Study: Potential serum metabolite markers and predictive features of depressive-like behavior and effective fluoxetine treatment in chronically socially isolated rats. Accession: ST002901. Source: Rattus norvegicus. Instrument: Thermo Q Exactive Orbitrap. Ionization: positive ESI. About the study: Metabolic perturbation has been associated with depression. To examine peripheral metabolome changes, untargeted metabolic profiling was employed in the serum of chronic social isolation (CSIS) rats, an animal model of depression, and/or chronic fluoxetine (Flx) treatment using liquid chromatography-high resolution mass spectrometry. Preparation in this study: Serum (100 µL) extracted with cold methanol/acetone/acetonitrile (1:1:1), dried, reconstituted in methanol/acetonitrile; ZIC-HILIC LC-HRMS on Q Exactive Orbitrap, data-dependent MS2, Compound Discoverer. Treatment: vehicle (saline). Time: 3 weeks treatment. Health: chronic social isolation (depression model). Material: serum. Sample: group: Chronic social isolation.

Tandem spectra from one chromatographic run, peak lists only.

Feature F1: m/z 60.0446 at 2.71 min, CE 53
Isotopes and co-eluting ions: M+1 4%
         m/z         相対強度
-------------------------
      50.699            1
      50.891            1
      53.416            1
      60.045          100

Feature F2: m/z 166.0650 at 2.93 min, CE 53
         m/z         相対強度
-------------------------
      59.063           15
      61.002           13
      63.023            5
      65.039            3
      72.984            3
      89.039           33
      90.000            2
      90.047           13
      99.000           18
     101.033            3
     125.016          100
     166.066            2

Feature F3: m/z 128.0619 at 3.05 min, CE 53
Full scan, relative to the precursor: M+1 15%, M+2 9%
         m/z         相対強度
-------------------------
      71.013           21
      80.054            7
      87.105            7
      88.040           22
     128.063          100

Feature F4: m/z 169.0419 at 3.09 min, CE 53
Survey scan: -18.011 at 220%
         m/z         相対強度
-------------------------
      63.023            3
      64.027            4
      65.039            2
      74.981            2
      89.039           11
      90.042           31
      91.050           13
      91.951            4
     100.997           13
     102.000           14
     127.013           36
     128.016          100

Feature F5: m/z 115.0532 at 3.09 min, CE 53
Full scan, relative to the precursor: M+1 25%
         m/z         相対強度
-------------------------
      51.169            6
      71.253            7
      86.864            8
      89.039           18
     111.253            8
     115.055          100

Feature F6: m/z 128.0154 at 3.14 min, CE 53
         m/z         相対強度
-------------------------
      53.957            7
      74.981            8
      78.047           43
      90.042           39
      91.050           16
      91.953            9
      93.935            7
     100.998           12
     102.000           15
     102.047           57
     112.880            9
     123.990            8
     128.016          100

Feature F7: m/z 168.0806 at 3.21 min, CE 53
         m/z         相対強度
-------------------------
      63.023            4
      65.039            2
      74.981            2
      89.039           28
      90.047           11
     100.997           17
     127.013          100

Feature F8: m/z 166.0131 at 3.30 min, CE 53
         m/z         相対強度
-------------------------
      63.023            4
      65.039            2
      74.981            3
      89.039           29
      90.047           12
     100.997           17
     127.013          100

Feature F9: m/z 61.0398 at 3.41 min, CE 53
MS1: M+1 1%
         m/z         相対強度
-------------------------
      61.040          100

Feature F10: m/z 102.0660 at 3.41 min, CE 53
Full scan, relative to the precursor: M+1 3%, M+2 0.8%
         m/z         相対強度
-------------------------
      61.040          100

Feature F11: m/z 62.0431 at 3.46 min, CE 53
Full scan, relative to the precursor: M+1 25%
         m/z         相対強度
-------------------------
      62.037           60
      62.043          100

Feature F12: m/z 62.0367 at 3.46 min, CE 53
         m/z         相対強度
-------------------------
      62.037           59
      62.043          100

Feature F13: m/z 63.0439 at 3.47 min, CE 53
         m/z         相対強度
-------------------------
      54.101            1
      63.044          100

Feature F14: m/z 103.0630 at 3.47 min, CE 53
         m/z         相対強度
-------------------------
      61.040          100
      62.037           28
      62.043           48

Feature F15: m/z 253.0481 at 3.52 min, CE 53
         m/z         相対強度
-------------------------
      50.697           86
      76.676          100
      82.333           75
     111.447           88
     134.028           96

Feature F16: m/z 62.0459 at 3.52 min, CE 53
         m/z         相対強度
-------------------------
      62.037           66
      62.043          100

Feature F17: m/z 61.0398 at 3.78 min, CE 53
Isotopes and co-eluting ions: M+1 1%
         m/z         相対強度
-------------------------
      61.040          100

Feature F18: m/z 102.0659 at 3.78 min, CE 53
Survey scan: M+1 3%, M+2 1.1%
         m/z         相対強度
-------------------------
      61.040          100

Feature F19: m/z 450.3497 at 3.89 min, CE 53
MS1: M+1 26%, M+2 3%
         m/z         相対強度
-------------------------
      57.070            5
      58.066          100
      59.069           14
      62.060            4
      71.990            5
      73.011            2
      75.889            2
      90.038           10
      91.952            5
     105.071            4
     164.053            4
     221.111           22
     222.114           19
     230.249           26
     231.252           30

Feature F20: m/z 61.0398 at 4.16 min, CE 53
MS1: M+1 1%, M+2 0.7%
         m/z         相対強度
-------------------------
      61.040          100

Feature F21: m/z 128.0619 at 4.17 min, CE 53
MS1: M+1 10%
         m/z         相対強度
-------------------------
      78.047            6
      90.043            9
     102.047           17
     114.011            5
     128.063          100

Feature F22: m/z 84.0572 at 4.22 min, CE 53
         m/z         相対強度
-------------------------
      56.050          100
      68.993           37

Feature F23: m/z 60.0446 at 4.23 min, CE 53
         m/z         相対強度
-------------------------
      54.780            1
      60.045          100

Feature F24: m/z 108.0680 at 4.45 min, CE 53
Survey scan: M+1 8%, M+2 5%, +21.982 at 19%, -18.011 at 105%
         m/z         相対強度
-------------------------
      71.395           93
      72.438           91
      90.261          100
     101.325           88

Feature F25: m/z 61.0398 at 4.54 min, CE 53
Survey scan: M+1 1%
         m/z         相対強度
-------------------------
      61.040          100

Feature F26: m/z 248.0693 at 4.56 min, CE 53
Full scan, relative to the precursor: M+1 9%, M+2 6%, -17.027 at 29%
         m/z         相対強度
-------------------------
      57.960           19
      58.083           21
      61.001           20
      91.952           25
      95.049           28
     108.090           21
     125.016           41
     134.060          100
     149.023           22
     171.043           22
     183.929           27
     226.865           24

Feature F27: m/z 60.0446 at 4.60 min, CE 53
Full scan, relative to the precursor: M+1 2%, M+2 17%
         m/z         相対強度
-------------------------
      52.809            1
      60.045          100

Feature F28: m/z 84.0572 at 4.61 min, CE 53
         m/z         相対強度
-------------------------
      52.931           27
      55.963           28
      56.050          100
      76.105           30
      79.047           29

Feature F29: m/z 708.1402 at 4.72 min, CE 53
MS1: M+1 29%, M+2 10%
         m/z         相対強度
-------------------------
      52.940           29
     106.065           36
     110.020           30
     134.060          100
     203.929           41
     281.057           36
     695.881           38

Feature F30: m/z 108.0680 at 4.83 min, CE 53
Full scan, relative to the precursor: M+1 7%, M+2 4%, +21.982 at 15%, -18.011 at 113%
         m/z         相対強度
-------------------------
      50.388           72
      55.476           80
      59.104           71
      66.541           84
      76.052           80
      79.908          100
      99.543           78

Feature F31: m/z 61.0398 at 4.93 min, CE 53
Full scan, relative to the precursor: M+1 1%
         m/z         相対強度
-------------------------
      61.040          100

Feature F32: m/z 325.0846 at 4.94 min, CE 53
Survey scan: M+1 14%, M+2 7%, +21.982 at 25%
         m/z         相対強度
-------------------------
      56.070           30
      79.055           49
      89.039           51
      91.950           37
     105.034           29
     106.065           82
     116.050           81
     134.061          100
     162.055           83
     220.897           33

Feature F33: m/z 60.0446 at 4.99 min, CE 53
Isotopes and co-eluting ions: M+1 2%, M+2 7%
         m/z         相対強度
-------------------------
      50.093            1
      51.218            1
      51.786            1
      60.045          100

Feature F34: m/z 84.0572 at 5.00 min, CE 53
         m/z         相対強度
-------------------------
      56.050          100
      74.097           28

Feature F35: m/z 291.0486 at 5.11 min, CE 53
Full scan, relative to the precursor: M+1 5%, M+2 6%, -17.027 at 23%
         m/z         相対強度
-------------------------
      51.852           77
      53.869           67
      61.264           70
     202.188           85
     210.996           85
     216.410           85
     245.284          100

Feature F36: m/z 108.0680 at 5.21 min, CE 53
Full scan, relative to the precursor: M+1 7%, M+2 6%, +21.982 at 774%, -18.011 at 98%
         m/z         相対強度
-------------------------
      50.137           67
      53.682           62
      53.714           66
      62.229           69
      63.713           78
      80.005          100

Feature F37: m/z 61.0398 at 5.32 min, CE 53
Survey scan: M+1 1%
         m/z         相対強度
-------------------------
      61.040          100

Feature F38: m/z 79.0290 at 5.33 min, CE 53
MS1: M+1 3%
         m/z         相対強度
-------------------------
      52.019          100

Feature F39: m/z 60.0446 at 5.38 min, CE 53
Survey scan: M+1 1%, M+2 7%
         m/z         相対強度
-------------------------
      50.460            1
      53.596            1
      53.858            1
      56.498            1
      60.045          100

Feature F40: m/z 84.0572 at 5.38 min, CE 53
         m/z         相対強度
-------------------------
      51.932           15
      54.995           17
      56.050          100
      69.036           19

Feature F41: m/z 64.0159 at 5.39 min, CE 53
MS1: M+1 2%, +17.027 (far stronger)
         m/z         相対強度
-------------------------
      50.068           82
      50.221           77
      55.106           94
      55.605          100

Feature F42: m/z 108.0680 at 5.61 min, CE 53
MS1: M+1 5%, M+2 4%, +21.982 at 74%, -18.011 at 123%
         m/z         相対強度
-------------------------
      61.885           95
      69.898           81
      90.990           86
      97.951          100

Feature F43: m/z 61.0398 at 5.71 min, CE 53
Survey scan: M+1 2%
         m/z         相対強度
-------------------------
      61.040          100

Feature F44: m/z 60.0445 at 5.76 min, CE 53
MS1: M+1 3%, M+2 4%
         m/z         相対強度
-------------------------
      60.045          100
      60.081           16

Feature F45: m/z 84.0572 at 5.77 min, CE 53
         m/z         相対強度
-------------------------
      56.050          100
      64.836           26

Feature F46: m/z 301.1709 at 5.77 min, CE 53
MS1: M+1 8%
         m/z         相対強度
-------------------------
      74.087           39
      91.950           39
      92.111          100
     134.121           44
     181.131           25
     301.173           27

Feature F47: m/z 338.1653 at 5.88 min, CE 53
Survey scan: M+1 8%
         m/z         相対強度
-------------------------
      84.105           22
      85.074           46
      91.952           41
      97.859           22
      98.078           57
     101.940           21
     110.924           25
     111.082          100
     113.097           30
     129.105           62
     233.220           22
     274.332           26
     278.046           26

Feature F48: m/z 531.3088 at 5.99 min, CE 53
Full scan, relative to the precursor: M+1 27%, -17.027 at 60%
         m/z         相対強度
-------------------------
      58.047           47
      77.039           51
      84.063           50
      91.054           87
      91.951          100
     118.841           49
     127.870           66
     152.188           53
     178.856           58
     199.110           57
     332.747           73
     441.516           59
     514.286           80

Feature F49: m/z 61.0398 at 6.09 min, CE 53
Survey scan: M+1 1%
         m/z         相対強度
-------------------------
      61.040          100

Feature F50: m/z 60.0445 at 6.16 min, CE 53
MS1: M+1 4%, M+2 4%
         m/z         相対強度
-------------------------
      60.045          100
      60.081           16

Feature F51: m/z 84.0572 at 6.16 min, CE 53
         m/z         相対強度
-------------------------
      56.050          100
      67.924           31

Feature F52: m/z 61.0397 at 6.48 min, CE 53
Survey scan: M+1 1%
         m/z         相対強度
-------------------------
      61.040          100

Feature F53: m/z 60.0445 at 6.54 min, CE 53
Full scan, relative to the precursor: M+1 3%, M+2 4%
         m/z         相対強度
-------------------------
      60.045          100
      60.081            9

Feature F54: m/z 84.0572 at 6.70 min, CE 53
         m/z         相対強度
-------------------------
      56.050          100
      60.962           21
      80.028           25

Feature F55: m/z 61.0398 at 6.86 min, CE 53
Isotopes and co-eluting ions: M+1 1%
         m/z         相対強度
-------------------------
      61.040          100

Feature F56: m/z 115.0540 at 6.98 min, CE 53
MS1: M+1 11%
         m/z         相対強度
-------------------------
      51.953            4
      59.953            4
      63.892            4
      65.039            6
      70.065            4
      89.039           16
      91.950            8
     115.055          100

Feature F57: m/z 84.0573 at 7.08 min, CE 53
         m/z         相対強度
-------------------------
      56.050          100
      74.060           25

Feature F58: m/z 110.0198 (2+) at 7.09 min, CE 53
         m/z         相対強度
-------------------------
      51.716           72
      76.809           90
      78.072           99
      81.011           94
     113.963           90
     124.031           96
     140.028           86
     162.651          100

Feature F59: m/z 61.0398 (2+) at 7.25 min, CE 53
         m/z         相対強度
-------------------------
      61.040          100

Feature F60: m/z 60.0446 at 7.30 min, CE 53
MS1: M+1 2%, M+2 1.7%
         m/z         相対強度
-------------------------
      60.045          100
      60.081            7

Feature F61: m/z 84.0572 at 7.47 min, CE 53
         m/z         相対強度
-------------------------
      56.050          100
      72.991           25
      74.060           37
      74.097           56

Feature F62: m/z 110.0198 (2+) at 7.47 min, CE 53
         m/z         相対強度
-------------------------
      69.045           76
      87.409           72
      91.452           88
     104.890          100
     112.848           78
     133.267           74
     141.338           91
     142.266           79
     159.062           72
     179.576           81
     182.504           93

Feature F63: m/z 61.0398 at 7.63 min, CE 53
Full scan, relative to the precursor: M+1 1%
         m/z         相対強度
-------------------------
      61.040          100

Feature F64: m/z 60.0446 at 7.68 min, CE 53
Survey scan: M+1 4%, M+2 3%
         m/z         相対強度
-------------------------
      60.045          100
      60.056           13
      60.081            7

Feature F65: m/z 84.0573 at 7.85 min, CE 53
         m/z         相対強度
-------------------------
      50.445           16
      56.050          100
      61.455           15
      66.593           15

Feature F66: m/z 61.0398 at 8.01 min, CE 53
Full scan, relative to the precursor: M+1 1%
         m/z         相対強度
-------------------------
      61.040          100

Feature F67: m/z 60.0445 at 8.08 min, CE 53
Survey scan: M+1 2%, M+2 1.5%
         m/z         相対強度
-------------------------
      60.045          100
      60.056           13
      60.081           12

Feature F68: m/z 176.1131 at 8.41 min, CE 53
         m/z         相対強度
-------------------------
      57.052            5
      85.075            8
      98.078           11
     100.094            6
     101.070           16
     111.081           63
     129.105          100
     176.114            3

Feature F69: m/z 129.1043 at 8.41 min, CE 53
         m/z         相対強度
-------------------------
      55.037            3
      57.052           11
      70.056            1
      83.059            4
      98.078           22
     100.094            9
     101.070           35
     110.074            3
     111.065           12
     111.081           72
     127.089            2
     129.105          100

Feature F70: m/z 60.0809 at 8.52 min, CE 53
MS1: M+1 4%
         m/z         相対強度
-------------------------
      60.045           88
      60.081          100

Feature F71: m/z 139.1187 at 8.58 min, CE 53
         m/z         相対強度
-------------------------
      92.111          100
     139.119            3

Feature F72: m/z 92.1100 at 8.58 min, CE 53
         m/z         相対強度
-------------------------
      52.019           10
      52.898            3
      61.065            5
      74.087           12
      92.111          100

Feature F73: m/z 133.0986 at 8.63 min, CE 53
         m/z         相対強度
-------------------------
      86.097           23
      87.100          100
      92.110            2

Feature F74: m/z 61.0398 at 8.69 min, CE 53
         m/z         相対強度
-------------------------
      53.956            1
      61.040          100
